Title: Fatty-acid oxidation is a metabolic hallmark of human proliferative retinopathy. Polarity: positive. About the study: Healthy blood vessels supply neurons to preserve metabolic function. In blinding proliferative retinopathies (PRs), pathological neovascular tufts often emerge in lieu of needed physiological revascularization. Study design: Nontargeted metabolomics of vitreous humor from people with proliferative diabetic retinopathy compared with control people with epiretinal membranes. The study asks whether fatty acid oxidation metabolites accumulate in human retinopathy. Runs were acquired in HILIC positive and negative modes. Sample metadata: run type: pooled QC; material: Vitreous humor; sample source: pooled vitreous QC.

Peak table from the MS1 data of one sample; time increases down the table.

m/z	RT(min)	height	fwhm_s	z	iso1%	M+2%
370.296	2.56	8.5e4	7	-	-	-
102.092	2.57	3.9e5	8	-	-	-
127.112	2.57	2.3e5	9	-	-	-
437.375	2.57	2.1e5	6	-	-	-
424.364	2.57	1.3e5	12	-	-	-
71.049	2.57	1.2e5	16	-	-	-
301.119	2.57	8.5e4	25	-	-	-
384.078	2.59	1.5e6	7	-	-	-
137.096	2.59	7.2e5	8	1	9	-
173.118	2.59	5.9e5	8	1	9	-
163.043	2.59	1.6e5	9	-	-	-
217.192	2.59	1.2e5	8	-	-	-
184.134	2.60	2.8e5	9	1	11	-
167.020	2.60	1.1e5	14	-	-	-
141.041	2.61	1.5e6	14	1	4	-
184.047	2.61	8.9e5	79	1	6	-
217.144	2.61	1.4e5	8	-	-	-
181.053	2.63	4.1e5	10	-	-	-
385.082	2.63	1.8e5	7	-	-	-
240.160	2.63	9.1e4	9	-	-	-
366.068	2.64	1.1e6	7	1	13	-
389.034	2.64	2.5e5	12	-	-	-
123.081	2.65	3.3e5	5	-	-	-
85.076	2.66	1.4e6	3	-	-	-
81.045	2.66	4.8e5	3	-	-	-
110.072	2.66	3.7e5	3	-	-	-
101.071	2.66	1.5e5	4	-	-	-
122.072	2.66	9.4e4	3	-	-	-
101.035	2.66	8.5e4	3	-	-	-
172.153	2.67	1.3e6	8	1	4	-
171.146	2.67	9.5e4	7	-	-	-
105.034	2.67	2.5e5	10	-	-	-
80.050	2.67	1.2e5	131	-	-	-
89.071	2.67	1.2e5	39	-	-	-
125.096	2.68	3.5e5	19	-	-	-
99.055	2.68	1.3e5	5	-	-	-
216.196	2.69	2.6e5	7	-	-	-
180.066	2.69	2.2e5	10	-	-	-
193.098	2.69	9.0e4	9	-	-	-
188.067	2.70	6.2e5	9	1	8	-
121.029	2.70	4.7e5	12	-	-	-
337.106	2.70	2.1e5	10	-	-	-
389.013	2.71	4.2e5	9	1	14	-
152.107	2.71	3.6e5	11	-	-	-
158.118	2.71	2.0e5	29	-	-	-
146.981	2.71	1.4e5	13	-	-	-
173.165	2.71	9.3e4	7	-	-	-
298.275	2.72	4.4e5	7	1	22	-
199.022	2.72	1.8e5	7	-	-	-
365.106	2.72	1.7e5	13	-	-	-
221.004	2.72	1.6e5	7	-	-	-
213.160	2.72	1.2e5	63	-	-	-
280.264	2.72	1.0e5	8	-	-	-
308.010	2.72	8.8e4	17	-	-	-
274.173	2.72	8.0e4	9	-	-	-
100.076	2.73	1.1e6	14	1	6	-
188.128	2.73	5.0e5	10	1	10	-
144.982	2.73	3.5e5	14	-	-	-
124.112	2.73	3.0e5	10	-	-	-
316.286	2.73	2.4e5	7	1	27	-
245.174	2.73	1.5e5	10	-	-	-
174.040	2.74	3.9e5	14	-	-	-
540.085	2.74	1.6e5	4	-	-	-
388.050	2.74	1.2e5	10	-	-	-
547.056	2.74	1.0e5	8	-	-	-
558.095	2.74	8.7e4	4	-	-	-
142.123	2.74	7.3e5	11	1	9	-
192.051	2.74	6.3e5	14	-	-	-
242.127	2.74	1.7e5	9	-	-	-
370.087	2.74	1.3e5	14	-	-	-
371.023	2.74	1.1e5	9	-	-	-
135.083	2.74	1.1e5	14	-	-	-
91.054	2.74	9.1e4	22	-	-	-
145.101	2.74	8.1e4	17	-	-	-
119.086	2.75	1.7e6	21	-	-	-
273.169	2.75	6.1e5	9	-	-	-
276.999	2.75	1.7e5	9	-	-	-
196.061	2.75	1.5e5	14	-	-	-
176.107	2.75	1.4e5	14	-	-	-
210.149	2.75	1.1e5	27	-	-	-
271.046	2.75	8.2e4	14	-	-	-
199.168	2.76	1.9e5	10	-	-	-
471.381	2.76	1.4e5	8	-	-	-
351.057	2.77	1.1e6	12	1	13	-
111.044	2.77	8.9e5	15	1	6	-
85.076	2.77	5.7e5	3	-	-	-
251.186	2.77	2.1e5	16	-	-	-
419.301	2.77	1.9e5	15	-	-	-
266.103	2.77	1.6e5	15	-	-	-
437.231	2.77	1.6e5	17	-	-	-
159.031	2.77	1.5e5	13	-	-	-
173.096	2.77	1.2e5	13	-	-	-
496.422	2.77	9.1e4	17	-	-	-
401.291	2.78	1.0e5	15	-	-	-
129.018	2.79	6.4e5	12	-	-	-
83.049	2.79	5.3e5	14	-	-	-
85.029	2.79	5.1e5	15	-	-	-
188.092	2.79	2.3e5	15	-	-	-
396.115	2.79	2.1e5	10	-	-	-
120.089	2.79	1.7e5	22	-	-	-
